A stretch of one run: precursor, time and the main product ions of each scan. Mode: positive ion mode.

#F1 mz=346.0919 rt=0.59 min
164.1196	100
136.0616	18
122.0969	11
155.0015	7
228.1058	7
105.0749	7
332.1671	7
238.1190	6
198.0884	6
211.0571	6

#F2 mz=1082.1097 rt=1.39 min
144.0817	100
161.1080	70
145.0850	31
922.0409	13
162.1224	12
168.0371	12
119.0132	11
128.0456	10
125.0314	10
111.1080	9

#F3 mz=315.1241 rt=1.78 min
149.0616	100
105.0346	33
150.0641	28
214.0364	14
184.0692	13
106.0360	12
111.0327	11
149.0939	11
185.1116	11
114.1055	11

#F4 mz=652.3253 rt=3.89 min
337.1060	100
360.1411	62
213.0877	27
263.0871	26
338.1103	25
440.2505	24
148.0660	22
553.3362	21
507.2014	18
361.1460	17

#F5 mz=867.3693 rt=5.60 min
453.1673	100
454.1712	29
455.1705	12
437.1929	9
454.2203	4
451.2245	3
455.2288	3
456.1685	3
451.2609	3
507.5902	3

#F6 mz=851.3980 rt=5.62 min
437.1932	100
438.1965	30
219.1025	13
453.1724	12
807.9973	11
277.1038	9
439.2074	8
186.0916	8
405.2328	8
278.1057	8

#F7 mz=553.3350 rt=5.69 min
553.3360	100
127.0734	10
391.2815	10
143.0859	8
192.9574	7
335.9326	7
357.2459	7
252.1112	7
210.1195	7
235.0508	6

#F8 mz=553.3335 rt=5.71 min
553.3365	100
258.9874	10
391.2267	10
254.0622	10
239.0907	9
339.0474	9
109.1035	9
345.1948	9
199.0966	9
149.0629	9

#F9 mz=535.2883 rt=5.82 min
535.2876	100
172.1225	5
373.2349	4
297.1849	4
163.1108	3
147.0578	3
184.0742	3
257.1768	3
418.8750	3
519.2831	3

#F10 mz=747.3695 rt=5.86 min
747.3710	100
387.2165	43
687.3433	34
420.2806	33
665.3649	32
419.2813	31
688.3499	29
405.2177	27
417.2634	23
349.1967	23

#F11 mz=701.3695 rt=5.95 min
701.3698	100
389.2302	39
337.1036	24
349.2019	13
359.2261	13
265.2457	12
387.2010	12
390.2456	10
288.8251	8
290.1488	8

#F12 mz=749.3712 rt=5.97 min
749.3718	100
349.2758	31
389.2680	21
331.2629	17
389.2259	16
385.2062	16
337.1104	9
349.1981	8
390.2710	8
387.2153	7

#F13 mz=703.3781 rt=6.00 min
337.1049	100
389.2663	46
338.1122	39
701.3641	32
349.3027	26
390.2718	21
207.1049	13
288.2173	13
411.2254	13
183.1154	13

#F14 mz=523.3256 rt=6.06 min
523.3248	100
391.2811	79
392.2828	26
140.0719	13
242.2838	11
227.1700	9
447.7700	8
187.0637	8
86.0965	8
131.0865	8

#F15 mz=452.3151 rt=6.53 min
280.3018	100
298.3129	31
281.3047	29
133.0993	26
98.0955	25
282.2986	18
106.0769	18
159.1921	17
155.0139	16
179.0897	16

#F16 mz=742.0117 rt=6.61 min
504.3427	100
104.1078	40
505.3443	14
482.3556	10
501.3268	9
86.0988	9
385.1916	9
116.1079	9
445.2622	9
494.3634	9

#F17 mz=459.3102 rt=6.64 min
247.1340	100
248.1337	19
229.1240	17
203.1113	15
249.1415	10
205.0929	10
215.1068	10
245.1240	8
395.2933	8
65.9752	7

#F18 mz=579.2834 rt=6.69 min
353.2667	100
354.2707	34
249.0042	22
115.0387	21
301.1410	17
299.1621	16
230.9945	16
125.0269	15
149.0242	14
355.2736	13

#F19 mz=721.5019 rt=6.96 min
371.2578	100
355.2242	65
389.2663	59
372.2570	25
390.2685	19
356.2266	15
183.0717	10
391.2689	9
373.2659	6
355.2738	6

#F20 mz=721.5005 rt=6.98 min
371.2561	100
389.2669	68
355.2240	65
372.2599	27
356.2272	24
390.2711	18
325.1770	13
371.2206	13
183.0642	11
371.2978	11

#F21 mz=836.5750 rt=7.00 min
488.3102	100
445.2667	56
466.3295	29
489.3125	21
467.3348	19
490.3192	19
371.2535	11
510.2897	10
265.2596	10
427.2609	9

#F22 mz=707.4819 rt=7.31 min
357.2391	100
285.1477	27
373.2354	26
358.2436	25
355.2232	23
375.2491	21
286.1531	10
353.2043	7
284.1361	6
356.2307	5

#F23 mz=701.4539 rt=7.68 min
373.2124	100
374.2151	14
337.1076	12
371.1625	8
375.2162	5
338.1080	5
372.3559	5
258.0416	4
151.1551	4
349.1248	4

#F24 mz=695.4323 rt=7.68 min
367.1966	100
337.1030	19
137.0590	14
353.2653	13
365.1364	11
109.1139	10
333.1484	10
368.2053	9
489.3468	9
291.1405	9

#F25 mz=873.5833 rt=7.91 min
403.2828	100
404.2877	34
233.1165	16
493.2945	16
494.2858	12
385.2765	11
447.3116	9
449.2996	7
497.3201	7
363.2886	7

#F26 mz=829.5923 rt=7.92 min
403.2834	100
404.2860	22
385.2826	21
447.3065	14
467.3236	12
357.2390	11
470.2847	10
191.0689	10
192.1134	10
375.2303	10

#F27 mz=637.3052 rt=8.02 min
581.2396	100
582.2409	58
525.1781	54
637.3087	45
337.0222	36
393.0867	34
216.1613	21
581.3480	18
324.1925	15
331.2274	14

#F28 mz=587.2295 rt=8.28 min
587.2286	100
527.2089	20
543.2354	19
511.2133	18
545.2500	16
456.2330	16
481.1994	12
528.2187	12
483.2196	11
514.2337	9

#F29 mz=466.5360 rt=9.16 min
466.5357	100
242.2899	5
120.9643	3
189.1579	2
199.1590	2
148.1352	2
170.1906	2
284.3232	2
214.2533	2
191.1809	2

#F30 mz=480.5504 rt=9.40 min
480.5481	100
337.1087	32
184.8896	19
285.1376	17
133.0946	16
478.5368	15
270.3213	14
139.0835	14
282.3050	14
345.2321	14

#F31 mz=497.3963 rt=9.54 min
497.3946	100
494.5666	20
495.5679	18
426.9566	11
184.8923	10
173.0966	10
227.0800	10
175.1372	9
467.2075	9
183.1046	8

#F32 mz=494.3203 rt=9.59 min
365.1709	100
421.2303	61
309.1114	59
477.2856	38
176.0727	38
137.1033	32
151.0135	32
96.9212	31
419.2456	30
456.3119	30

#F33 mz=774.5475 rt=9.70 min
774.5493	100
655.4478	16
177.1106	15
412.9444	13
337.0989	13
151.0158	12
181.0875	12
175.1505	12
161.0584	11
508.9440	11

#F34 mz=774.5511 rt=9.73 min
774.5468	100
337.1033	15
104.0091	15
254.0501	12
366.1988	12
148.9347	11
331.2823	11
591.4335	11
597.4868	11
545.1369	10

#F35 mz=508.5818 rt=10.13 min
508.5831	100
104.0090	12
504.3492	8
451.7878	7
133.0832	7
135.0927	7
257.1452	7
249.0372	6
169.0963	6
189.0100	6

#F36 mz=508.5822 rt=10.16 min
508.5805	100
256.3015	18
469.3334	12
86.0948	10
242.8403	10
270.3196	10
302.8874	10
51.9127	10
267.0602	9
268.2993	9

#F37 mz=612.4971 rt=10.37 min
612.4975	100
129.0962	50
565.5573	45
371.0039	44
143.0839	43
89.0600	41
144.0772	41
303.1436	41
556.3048	41
270.7961	40

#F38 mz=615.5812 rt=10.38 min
615.5788	100
612.5079	35
613.4965	23
277.2090	22
405.3261	21
80.9507	18
133.0866	18
295.1619	15
184.8847	15
223.1468	14

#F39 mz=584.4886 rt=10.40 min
95.0865	100
177.1214	100
104.0091	96
170.9642	94
163.1364	93
237.1434	93
281.0311	93
432.3715	93
91.0557	90
139.1030	89

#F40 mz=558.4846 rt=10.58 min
558.4888	100
158.9686	22
132.9891	17
145.1022	15
225.2506	15
332.1289	14
107.0864	14
254.1638	14
120.9947	13
285.3003	13

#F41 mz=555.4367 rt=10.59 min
181.0862	100
350.9395	80
226.9617	79
321.1841	79
216.9249	77
204.9820	72
252.2280	71
443.3099	71
228.1357	69
284.3059	69

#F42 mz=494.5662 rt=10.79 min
494.5662	100
365.1609	21
162.9968	20
179.0152	15
332.1666	14
436.1285	13
316.1865	13
307.1991	13
206.0880	12
267.1218	12

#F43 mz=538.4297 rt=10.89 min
538.4249	100
536.6175	71
295.1628	65
282.2825	59
380.8611	57
226.9510	48
79.0569	45
308.9393	45
284.3031	45
113.0587	44

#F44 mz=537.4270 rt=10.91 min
537.4260	100
282.2779	58
209.1403	19
284.2982	18
101.0579	17
212.1638	17
513.9682	17
134.0683	17
97.1047	17
246.0120	16

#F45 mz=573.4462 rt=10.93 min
573.4455	100
123.0758	8
371.1772	6
155.1427	5
203.1850	5
142.9497	5
237.1112	5
265.0708	5
283.2697	5
327.2187	5

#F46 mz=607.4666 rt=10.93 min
355.0678	100
561.4200	44
418.9922	27
221.0858	27
239.0940	26
149.0470	24
300.0674	24
521.4053	22
167.0563	22
148.0374	21

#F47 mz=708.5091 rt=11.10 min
607.3906	100
663.4509	83
551.3282	78
495.2664	72
552.3278	70
608.3885	39
664.4561	26
609.3854	25
496.2641	22
439.2011	17

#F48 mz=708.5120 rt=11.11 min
607.3885	100
663.4566	98
551.3278	81
495.2672	62
552.3306	56
608.3946	52
609.3932	25
496.2700	24
226.9576	20
664.4462	18

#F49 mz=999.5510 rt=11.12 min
337.1055	100
338.1061	20
686.4385	11
685.4407	11
216.9222	9
132.9091	7
258.1887	6
339.1248	6
792.6678	6
267.1575	5

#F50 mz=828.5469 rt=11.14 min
166.0984	100
165.1145	55
167.0992	20
99.0841	15
223.0967	13
824.5032	13
168.1167	12
216.9550	12
326.8622	12
124.0921	12

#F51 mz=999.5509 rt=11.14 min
337.1098	100
338.1167	27
355.2364	11
685.4509	11
368.1765	9
204.0561	8
332.3223	8
583.2596	8
759.5233	8
810.1539	8

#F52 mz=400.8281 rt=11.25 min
399.3091	100
399.2795	37
158.9666	32
283.2606	27
399.2096	25
149.0195	19
344.1180	18
360.7680	17
398.3049	16
123.0435	16

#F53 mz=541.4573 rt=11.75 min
541.4603	100
147.0159	24
158.9608	24
137.0189	17
248.8793	17
166.0991	17
101.0658	16
111.1034	16
223.0933	15
229.0004	15

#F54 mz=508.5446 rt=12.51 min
508.5416	100
162.9992	20
167.0825	15
284.2912	14
116.1208	13
343.1613	13
123.1140	12
123.9402	12
327.3428	12
205.0903	12

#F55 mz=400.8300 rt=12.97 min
399.3075	100
399.2170	36
216.9182	26
206.8934	19
360.1933	16
198.8616	16
249.9701	16
275.0915	16
271.1219	15
352.9390	15

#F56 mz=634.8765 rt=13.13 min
226.9527	100
362.9287	19
374.8420	18
216.9272	17
90.9808	13
361.1569	13
354.8833	12
504.2066	11
298.9699	11
227.9619	11

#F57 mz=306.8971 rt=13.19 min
207.1261	100
249.1399	40
165.1162	26
166.0964	25
258.8934	18
260.8851	18
305.1675	17
249.2444	17
122.0730	16
90.9722	15

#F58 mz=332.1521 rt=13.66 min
149.0622	100
105.0359	53
106.0376	17
97.0678	14
293.1960	14
84.9604	13
124.0154	13
171.0133	13
73.9239	12
116.0017	11

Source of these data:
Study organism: Porites
Mass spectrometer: maXis
Study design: Metabolomics of coral and algal interface samples, with Porites coral listed as the organism. Blanks and pooled QC runs are included.
Sample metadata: method: maXis QTOF
Title: Coral Interface Metabolomics
MassIVE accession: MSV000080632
